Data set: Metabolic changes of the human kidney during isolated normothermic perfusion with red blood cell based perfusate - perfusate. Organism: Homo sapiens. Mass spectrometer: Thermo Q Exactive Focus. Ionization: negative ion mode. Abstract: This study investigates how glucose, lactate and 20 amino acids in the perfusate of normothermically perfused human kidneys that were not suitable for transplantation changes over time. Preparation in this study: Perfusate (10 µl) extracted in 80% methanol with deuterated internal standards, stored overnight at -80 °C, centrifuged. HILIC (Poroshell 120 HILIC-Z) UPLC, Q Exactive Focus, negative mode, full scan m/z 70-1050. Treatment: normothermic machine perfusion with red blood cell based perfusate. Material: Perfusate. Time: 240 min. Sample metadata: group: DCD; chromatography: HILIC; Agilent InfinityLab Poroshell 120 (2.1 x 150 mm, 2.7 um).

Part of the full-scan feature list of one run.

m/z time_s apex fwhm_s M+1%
272.883 17 2.1e5 3 -
219.175 17 1.9e5 11 15
127.897 17 1.8e5 1 -
149.944 17 1.8e5 1 -
146.908 17 1.6e5 1 -
162.982 17 1.2e5 1 -
162.893 17 9.1e4 2 -
370.061 17 8.9e4 1 -
144.975 17 5.7e4 1 -
160.893 17 5.4e4 3 -
150.112 17 4.9e4 32 -
364.055 17 4.5e4 3 -
154.014 17 4.4e4 2 -
168.981 17 3.9e4 3 -
338.930 17 3.6e4 4 -
88.040 17 3.1e4 37 -
164.895 17 2.9e4 1 -
549.035 17 2.7e4 10 -
138.019 17 1.9e5 15 -
212.907 17 1.8e5 1 -
154.942 17 1.7e5 1 -
337.906 17 1.6e5 1 -
339.927 17 1.4e5 3 -
94.005 17 1.4e5 2 -
125.929 17 1.4e5 1 -
316.890 17 1.3e5 5 -
196.912 17 1.1e5 2 -
166.914 17 9.2e4 1 -
209.933 17 8.4e4 1 -
292.953 17 7.4e4 1 -
83.025 17 7.3e4 3 -
297.243 17 7.0e4 1 -
99.926 17 6.3e4 2 -
346.993 17 5.4e4 2 -
163.941 17 5.2e4 2 -
155.046 17 4.7e4 6 -
238.913 17 4.6e4 3 -
156.895 17 4.4e4 2 -
226.994 17 3.3e4 1 -
250.891 17 2.1e5 1 -
264.968 17 1.9e5 1 -
234.820 17 1.9e5 2 -
174.015 17 1.8e5 1 -
218.852 17 1.8e5 2 -
257.939 17 1.8e5 3 -
221.874 17 1.6e5 4 -
163.917 17 1.5e5 1 -
118.918 17 1.2e5 1 -
183.005 17 1.2e5 2 -
300.979 17 1.1e5 1 -
198.904 17 1.0e5 1 -
223.872 17 1.0e5 4 -
158.912 17 9.9e4 2 -
247.892 17 9.3e4 3 -
160.911 17 9.2e4 2 -
292.837 17 7.6e4 2 -
394.867 17 7.6e4 4 -
167.009 17 7.5e4 1 -
284.958 17 7.1e4 1 -
449.000 17 6.5e4 3 -
236.817 17 6.1e4 2 -
111.000 17 5.3e4 3 -
225.928 17 5.1e4 2 -
256.846 17 4.9e4 3 -
88.004 17 4.9e4 3 -
153.992 17 4.9e4 4 -
202.906 17 4.4e4 3 -
90.010 17 4.3e4 3 -
215.859 17 4.2e4 3 -
235.820 17 4.0e4 1 -
281.983 17 3.9e4 2 -
187.051 18 6.5e4 15 -
247.990 18 5.8e4 5 -
299.776 18 4.7e4 2 -
138.890 18 3.8e4 4 -
488.992 18 3.8e4 3 -
221.067 18 3.7e4 4 -
286.884 18 2.9e4 3 -
183.898 18 4.5e4 3 -
165.041 18 3.4e4 2 -
139.051 18 2.8e4 17 -
118.030 19 2.4e5 2 -
289.087 19 1.7e5 2 -
227.071 19 1.5e5 2 -
397.108 19 1.4e5 2 29
243.066 19 1.3e5 2 -
381.113 19 1.2e5 2 -
149.061 19 1.2e5 2 -
163.040 19 1.0e5 2 -
165.055 19 8.6e4 2 -
150.056 19 7.0e4 2 -
460.104 19 6.9e4 2 -
149.024 19 6.7e4 2 -
126.056 19 6.5e4 2 -
163.076 19 6.3e4 2 -
201.056 19 6.3e4 1 -
199.076 19 6.1e4 2 -
228.066 19 5.8e4 2 -
162.940 19 5.8e4 4 -
179.035 19 5.8e4 2 -
85.029 19 5.4e4 32 -
112.040 19 5.4e4 3 -
211.076 19 5.0e4 2 -
181.014 19 4.9e4 2 -
164.072 19 4.8e4 2 -
161.061 19 4.6e4 3 -
179.071 19 4.5e4 2 -
98.025 19 4.3e4 3 -
145.051 19 4.2e4 37 -
124.040 19 4.1e4 4 -
109.029 19 4.1e4 3 -
193.050 19 3.9e4 2 -
108.045 19 3.8e4 2 -
255.066 19 3.7e4 2 -
155.071 19 3.5e4 2 -
178.051 19 3.5e4 3 -
122.061 19 3.5e4 2 -
153.019 19 3.5e4 2 -
195.114 19 3.5e4 16 -
239.060 19 3.4e4 3 -
127.076 19 3.2e4 3 -
241.050 19 3.2e4 2 -
144.045 19 3.0e4 4 -
152.072 19 3.0e4 2 -
141.092 19 3.0e4 4 -
425.103 19 3.0e4 2 -
207.066 19 3.0e4 2 -
191.071 19 2.9e4 2 -
177.092 19 2.9e4 2 -
153.067 19 2.8e4 4 -
114.056 19 2.8e4 25 -
357.937 19 1.3e5 10 -
434.052 19 9.5e4 4 -
231.943 19 9.2e4 3 -
356.941 19 3.6e4 8 -
117.019 19 3.4e4 59 -
122.025 19 2.9e4 7 -
101.981 21 7.8e4 72 -
126.017 21 2.9e4 11 -
194.856 21 5.2e4 55 -
196.853 22 5.2e4 53 -
371.055 22 4.8e4 55 -
152.035 22 1.7e5 26 -
112.001 23 3.9e4 15 -
151.043 25 4.4e4 58 -
87.045 26 2.1e5 52 -
125.900 28 3.5e4 5 -
98.967 29 5.6e4 68 -
125.900 31 3.8e4 3 -
157.006 32 4.8e4 72 -
140.986 34 6.0e4 69 -
192.911 35 1.2e5 73 -
125.900 35 5.1e4 5 -
118.005 35 4.1e4 44 -
198.954 36 3.7e4 68 -
143.915 38 4.2e4 54 -
156.912 38 3.4e4 67 -
125.900 39 3.8e4 10 -
304.078 39 3.4e4 50 -
116.010 42 6.0e4 73 -
196.903 45 9.2e4 72 -
157.976 45 4.0e4 57 -
83.033 46 1.0e5 74 -
160.954 48 8.7e4 74 -
96.986 48 8.3e4 48 -
125.900 48 3.5e4 11 -
142.996 49 3.0e4 69 -
134.080 50 3.6e4 71 -
156.012 53 4.2e4 69 -
276.931 54 5.8e4 67 -
210.088 55 1.5e5 74 -
163.008 55 3.4e4 46 -
178.963 59 3.2e4 67 -
666.058 60 7.3e4 4 44
214.047 60 5.2e4 71 -
152.939 62 3.3e4 66 -
433.141 62 4.4e4 4 26
176.983 63 1.3e5 86 -
125.900 63 3.2e4 18 -
200.020 63 5.2e4 4 -
259.028 65 6.8e4 4 -
321.210 65 7.2e4 5 20
309.174 67 1.7e5 4 16
337.205 67 3.9e4 5 -
197.020 67 3.6e4 7 -
222.077 67 2.9e4 4 -
350.125 67 3.7e4 4 -
203.002 67 3.1e4 8 -
188.986 68 1.1e5 4 -
353.200 68 8.1e4 4 16
206.929 68 3.1e4 4 -
183.005 69 6.7e4 4 -
130.957 69 3.9e4 69 -
224.104 69 3.0e4 71 -
397.226 69 3.3e4 5 -
221.082 70 1.3e5 4 16
367.158 70 7.9e4 3 -
250.145 70 7.9e4 23 16
172.025 71 4.5e4 4 -
182.009 71 3.8e4 5 -
315.136 71 3.6e4 4 -
369.174 72 8.0e4 5 22
192.078 72 4.5e4 72 -
295.097 72 6.4e4 4 -
146.908 72 5.2e4 5 -
157.872 73 1.9e5 6 -
179.918 73 8.4e4 4 -
178.880 73 7.9e4 3 -
181.917 73 3.6e4 4 -
137.035 73 3.4e4 72 -
291.200 74 3.0e4 8 -
91.022 74 8.5e4 2 -
183.097 74 7.0e4 73 -
254.961 74 2.9e4 58 -
238.077 75 2.4e5 4 22
96.986 76 8.1e4 8 -
388.155 76 4.2e4 4 -
222.113 76 3.8e4 4 -
433.102 76 3.1e4 3 -
125.900 76 2.8e4 4 -
173.987 77 3.2e4 3 -
168.041 77 2.8e4 8 -
161.935 77 4.2e4 23 -
367.212 78 1.7e5 4 20
242.176 78 1.3e5 14 16
357.068 78 6.9e4 15 27
253.075 78 4.4e4 16 -
219.139 78 2.9e4 5 -
373.099 78 5.7e4 5 -
208.098 78 2.9e4 9 -
194.082 78 7.4e4 5 -
239.024 78 6.7e4 3 -
246.008 78 5.8e4 3 -
452.072 78 5.4e4 5 -
207.139 79 6.8e4 5 -
283.086 79 2.9e4 10 -
207.103 79 2.0e5 3 15
396.348 79 1.7e5 13 30
417.322 79 1.2e5 12 -
223.134 79 5.8e4 6 -
205.087 79 4.9e4 4 -
360.047 79 3.6e4 4 -
196.025 79 3.3e4 4 -
239.158 79 3.1e4 8 -
138.987 79 2.9e4 66 -
285.207 80 2.1e5 5 15
389.290 80 1.9e5 11 26
301.077 80 3.0e4 4 -
373.184 80 4.7e4 4 -
141.011 81 1.8e5 11 9
276.000 81 2.0e5 3 9
212.002 81 4.3e4 4 -
194.940 81 3.3e4 66 -
313.217 82 2.4e5 4 -
213.124 82 7.7e4 10 -
279.103 83 2.4e5 15 -
153.103 83 1.3e5 9 -
189.861 83 3.5e4 16 -
528.070 83 3.0e4 6 -
96.986 84 8.3e4 18 -
445.200 84 4.1e4 4 -
259.137 84 3.0e4 3 -
331.264 85 7.4e4 6 -
211.046 85 1.1e5 7 -
226.061 85 2.0e5 7 18
137.072 85 6.7e4 73 -
280.106 85 5.4e4 15 -
160.061 85 3.0e4 72 -
158.061 85 3.0e4 7 -
221.104 86 2.1e5 74 -
329.248 86 8.9e4 6 -
126.905 86 6.5e4 30 -
415.146 86 4.5e4 7 -
213.964 86 3.3e4 12 -
367.158 86 3.2e4 8 -
445.085 86 2.2e5 17 38
373.062 86 1.1e5 7 -
341.073 86 3.6e4 4 -
267.127 86 3.6e4 2 -
304.034 86 3.2e4 3 -
418.325 86 2.9e4 10 -
450.093 87 6.7e4 5 -
308.267 87 3.9e4 4 -
526.090 87 3.1e4 3 -
239.158 87 3.0e4 2 -
146.025 87 7.8e4 75 -
359.083 87 6.3e4 6 -
180.957 87 3.2e4 70 -
363.251 87 5.6e4 6 -
117.919 87 3.7e4 6 -
343.266 88 8.7e4 4 -
432.087 88 8.6e4 9 -
319.152 88 7.3e4 75 -
267.054 88 6.9e4 17 -
235.120 88 6.2e4 73 -
330.919 88 5.0e4 68 -
152.043 88 3.5e4 7 -
172.991 88 2.1e5 12 -
276.001 88 1.9e5 4 -
304.236 88 1.8e5 6 -
359.047 88 1.7e5 6 -
307.264 88 1.6e5 5 -
365.267 88 1.2e5 4 -
286.202 88 1.1e5 5 -
242.056 88 1.1e5 6 -
285.065 88 1.1e5 5 -
295.264 88 1.0e5 5 -
188.986 88 8.1e4 16 -
150.075 88 6.5e4 7 -
246.075 88 5.8e4 2 -
337.311 88 5.7e4 5 -
194.093 88 5.6e4 75 -
185.996 88 5.5e4 4 -
433.084 88 5.4e4 8 -
381.373 88 4.8e4 6 -
433.103 88 4.6e4 5 -
395.390 88 4.0e4 8 -
161.072 88 4.0e4 72 -
346.284 88 3.7e4 3 -
353.013 88 3.6e4 1 -
226.024 88 3.4e4 4 -
189.140 88 1.1e5 75 -
119.061 88 1.0e5 74 -
119.947 88 1.0e5 70 -
211.134 88 8.0e4 16 -
178.880 88 7.5e4 8 -
246.008 88 6.3e4 5 -
367.358 88 5.1e4 5 -
205.087 88 4.8e4 3 -
377.236 89 2.1e5 4 -
267.233 89 1.8e5 4 -
329.269 89 1.8e5 4 -
169.834 89 1.3e5 69 -
167.837 89 1.0e5 68 -
449.312 89 9.8e4 4 -
171.831 89 7.4e4 67 -
260.023 89 7.2e4 2 -
567.535 89 5.8e4 2 -
447.297 89 5.3e4 3 -
375.221 89 5.2e4 3 -
215.138 89 4.3e4 73 -
151.006 89 4.2e4 8 -
528.070 89 3.8e4 2 -
301.238 89 2.3e5 3 -
305.248 89 2.1e5 5 -
380.032 89 2.0e5 2 -
389.076 89 1.8e5 6 37
421.281 89 1.4e5 2 -
341.269 89 1.3e5 4 -
318.228 89 1.2e5 4 -
316.074 89 1.2e5 7 -
301.060 89 1.2e5 5 -
539.504 89 1.2e5 2 -
511.473 89 1.1e5 1 -
245.895 89 1.1e5 2 -
358.992 89 1.0e5 2 -
431.032 89 9.3e4 3 -
243.036 89 8.0e4 10 -
155.071 89 7.6e4 6 -
449.043 89 7.5e4 3 -
454.052 89 7.4e4 8 -
411.384 89 7.4e4 5 -
537.488 89 7.3e4 2 -
361.287 89 7.0e4 2 -
226.181 89 6.6e4 5 -
397.368 89 6.0e4 5 -
495.300 89 5.9e4 2 -
197.031 89 5.8e4 5 -
206.163 89 5.7e4 16 -
240.132 89 5.6e4 3 -
180.078 89 5.3e4 78 -
524.112 89 5.2e4 5 -
344.244 89 5.2e4 4 -
378.053 89 5.0e4 5 -
565.520 89 5.0e4 3 -
463.095 89 4.6e4 4 -
209.067 89 4.4e4 4 -
301.022 89 2.5e5 3 -
375.024 89 2.4e5 3 18
387.097 89 1.8e5 6 35
233.155 89 1.8e5 25 -
138.019 89 1.7e5 20 -
337.236 89 1.6e5 3 -
538.642 89 1.6e5 2 -
357.013 89 1.3e5 3 -
169.050 89 1.3e5 11 -
187.097 89 1.3e5 3 -
377.003 89 1.2e5 2 -
125.061 89 1.2e5 11 -
433.012 89 1.1e5 2 -
181.036 89 1.1e5 4 -
521.083 89 8.3e4 5 82
507.030 89 8.3e4 1 -
536.627 89 8.3e4 1 -
195.139 89 8.1e4 4 -
175.124 89 7.7e4 75 -
191.046 89 7.2e4 5 -
270.399 89 6.7e4 2 -
317.037 89 5.6e4 3 -
118.005 89 5.3e4 51 -
